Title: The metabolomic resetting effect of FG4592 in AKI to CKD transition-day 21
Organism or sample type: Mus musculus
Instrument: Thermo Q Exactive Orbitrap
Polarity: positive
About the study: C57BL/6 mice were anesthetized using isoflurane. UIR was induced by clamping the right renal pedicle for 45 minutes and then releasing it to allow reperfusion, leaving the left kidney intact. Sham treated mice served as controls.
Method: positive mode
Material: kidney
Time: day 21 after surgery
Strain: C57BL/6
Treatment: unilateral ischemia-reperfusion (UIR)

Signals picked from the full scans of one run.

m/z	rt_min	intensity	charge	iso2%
127.0	4.79	1.9e6	-	-
123.1	4.79	1.4e6	1	-
242.1	4.79	3.3e5	-	-
98.1	4.79	2.7e5	-	-
179.1	4.79	1.9e5	-	-
115.0	4.82	5.2e5	-	-
132.1	4.82	4.7e5	-	-
151.1	4.82	3.8e5	-	-
182.1	4.82	3.0e5	-	-
117.1	4.82	1.9e5	-	-
205.1	4.84	2.6e6	1	-
145.0	4.84	2.4e6	-	-
171.1	4.84	2.1e6	1	-
301.1	4.84	7.3e5	-	-
144.1	4.84	6.8e5	-	-
190.0	4.84	4.5e5	1	-
187.1	4.84	3.5e5	-	-
140.1	4.84	3.3e5	-	-
152.1	4.84	3.0e5	-	-
115.1	4.84	2.9e5	-	-
135.1	4.84	2.8e5	-	-
229.2	4.84	2.7e5	-	-
163.0	4.84	2.2e5	-	-
232.1	4.87	3.5e6	1	-
123.1	4.87	1.6e6	1	-
126.1	4.87	7.7e5	1	-
362.1	4.87	4.0e5	-	-
140.0	4.87	3.0e5	-	-
99.0	4.87	2.2e5	-	-
162.1	4.87	1.9e5	-	-
199.2	4.89	6.9e5	-	-
83.1	4.89	5.6e5	-	-
246.1	4.89	2.9e5	-	-
133.1	4.89	2.9e5	-	-
111.1	4.92	6.0e5	-	-
153.1	4.92	5.2e5	-	-
190.1	4.92	3.5e5	-	-
140.0	4.92	3.0e5	-	-
156.1	4.92	2.3e5	-	-
127.0	4.94	2.1e6	-	-
234.1	4.94	1.2e6	1	-
126.1	4.94	7.5e5	-	-
144.1	4.94	6.9e5	-	-
218.1	4.94	5.1e5	1	-
156.0	4.94	4.7e5	-	-
115.0	4.94	4.5e5	-	-
154.0	4.94	3.6e5	-	-
131.1	4.94	2.4e5	-	-
115.1	4.94	2.4e5	-	-
179.1	4.94	2.3e5	-	-
194.1	4.97	1.1e6	-	-
158.1	4.97	4.7e5	-	-
129.1	4.97	4.6e5	-	-
221.1	4.97	4.2e5	-	-
246.1	4.97	3.6e5	-	-
187.1	4.97	3.2e5	-	-
436.3	4.97	2.4e5	-	-
221.2	4.97	2.1e5	-	-
142.1	4.97	2.1e5	-	-
168.1	4.97	1.8e5	-	-
300.1	4.99	1.0e6	-	-
155.0	4.99	9.5e5	-	-
202.1	4.99	3.5e5	-	-
170.1	4.99	1.9e5	-	-
123.1	5.02	1.7e6	-	-
107.0	5.02	6.7e5	-	-
130.1	5.02	6.5e5	1	-
144.1	5.02	6.4e5	-	-
264.1	5.02	4.2e5	-	-
378.1	5.02	2.4e5	-	-
155.1	5.02	2.2e5	-	-
127.0	5.04	1.9e6	-	-
140.1	5.04	3.5e5	-	-
169.1	5.04	2.6e5	-	-
99.0	5.04	2.4e5	-	-
135.1	5.04	2.0e5	-	-
284.1	5.07	2.0e6	1	-
145.0	5.07	1.8e6	-	-
84.1	5.07	1.3e6	-	-
183.0	5.07	1.1e6	1	-
120.1	5.07	4.6e5	-	-
90.5	5.07	4.3e5	-	-
120.1	5.07	2.7e5	-	-
269.1	5.10	3.0e6	1	-
152.1	5.10	1.4e6	-	-
128.1	5.10	1.1e6	-	-
138.1	5.10	8.7e5	-	-
151.1	5.10	4.8e5	-	-
217.1	5.10	4.5e5	-	-
291.1	5.10	3.3e5	-	-
636.1	5.10	3.1e5	-	-
136.0	5.10	2.5e5	-	-
155.1	5.10	2.4e5	-	-
194.1	5.12	2.2e6	-	-
229.2	5.12	1.2e6	-	-
183.0	5.12	9.6e5	1	-
247.1	5.12	3.6e5	1	-
154.1	5.12	1.9e5	-	-
171.1	5.15	2.0e6	-	-
84.1	5.15	1.4e6	-	-
128.1	5.15	1.0e6	-	-
130.1	5.15	6.5e5	-	-
221.1	5.15	3.9e5	-	-
137.1	5.15	3.3e5	-	-
160.1	5.15	2.9e5	-	-
127.0	5.17	1.9e6	1	-
129.1	5.17	7.9e5	-	-
154.1	5.17	2.4e5	-	-
184.1	5.17	1.9e5	-	-
186.1	5.17	1.8e5	-	-
102.1	5.20	1.8e6	-	-
123.1	5.20	1.5e6	-	-
144.1	5.20	1.1e6	1	-
102.1	5.20	1.0e6	-	-
151.1	5.20	4.4e5	-	-
140.1	5.20	3.5e5	-	-
182.1	5.20	3.2e5	-	-
139.0	5.20	2.6e5	-	-
221.2	5.20	1.9e5	-	-
171.1	5.20	1.7e5	-	-
145.0	5.22	1.8e6	-	-
127.0	5.22	1.6e6	1	-
107.1	5.22	4.6e5	1	-
336.2	5.22	2.1e5	-	-
154.1	5.22	1.9e5	-	-
144.1	5.25	9.0e5	-	-
217.2	5.25	4.9e5	-	-
126.1	5.27	7.1e5	-	-
128.1	5.27	3.4e5	-	-
151.1	5.27	2.1e5	-	-
135.1	5.27	2.1e5	-	-
285.1	5.30	3.5e6	1	11
205.1	5.30	2.4e6	-	-
153.0	5.30	2.3e6	1	-
145.0	5.30	1.4e6	-	-
166.1	5.30	7.4e5	-	-
107.1	5.30	5.2e5	1	-
153.1	5.30	3.3e5	-	-
262.2	5.30	2.8e5	-	-
307.1	5.30	1.8e5	-	-
478.1	5.32	2.8e6	1	-
171.1	5.32	2.1e6	1	11
127.0	5.32	1.8e6	-	-
298.1	5.32	1.4e6	-	-
224.1	5.32	1.0e6	-	-
237.2	5.32	3.8e5	-	-
128.1	5.32	3.8e5	-	-
129.1	5.32	3.7e5	-	-
133.1	5.32	2.7e5	-	-
123.1	5.35	1.5e6	-	-
166.1	5.35	4.0e5	-	-
151.1	5.35	3.9e5	1	-
182.1	5.35	3.2e5	-	-
290.1	5.35	2.7e5	-	-
200.1	5.35	2.3e5	-	-
112.1	5.35	2.2e5	-	-
211.1	5.35	2.2e5	-	-
306.1	5.35	2.0e5	-	-
308.1	5.37	2.8e6	1	-
136.1	5.37	6.7e5	-	-
245.1	5.37	3.1e5	-	-
137.1	5.37	3.0e5	-	-
140.1	5.37	3.0e5	-	-
168.1	5.37	2.4e5	-	-
160.1	5.37	2.4e5	-	-
234.1	5.40	1.3e6	1	-
190.0	5.40	8.2e5	1	-
119.1	5.40	4.0e5	-	-
146.1	5.40	3.3e5	-	-
100.1	5.40	2.3e5	-	-
274.2	5.40	2.0e5	-	-
255.1	5.40	1.8e5	-	-
290.1	5.40	1.7e5	-	-
185.1	5.40	1.7e5	-	-
132.0	5.42	4.1e5	-	-
112.1	5.42	2.9e5	-	-
140.1	5.42	2.8e5	-	-
174.1	5.42	2.8e5	-	-
100.1	5.42	2.5e5	-	-
204.1	5.42	2.5e5	-	-
215.1	5.42	1.9e5	-	-
127.0	5.45	1.6e6	-	-
128.1	5.45	4.0e5	-	-
221.1	5.45	3.4e5	-	-
195.1	5.45	2.9e5	-	-
174.1	5.45	1.9e5	-	-
101.1	5.48	1.8e6	-	-
301.1	5.48	8.0e5	-	-
229.2	5.48	7.3e5	-	-
151.1	5.48	7.2e5	-	-
310.2	5.48	6.0e5	1	-
107.1	5.48	5.1e5	-	-
138.0	5.48	4.5e5	-	-
187.1	5.48	3.0e5	-	-
182.1	5.48	2.6e5	-	-
277.1	5.48	2.4e5	-	-
245.2	5.48	2.1e5	-	-
232.2	5.48	1.7e5	-	-
205.1	5.50	2.2e6	1	-
298.1	5.50	7.3e5	1	-
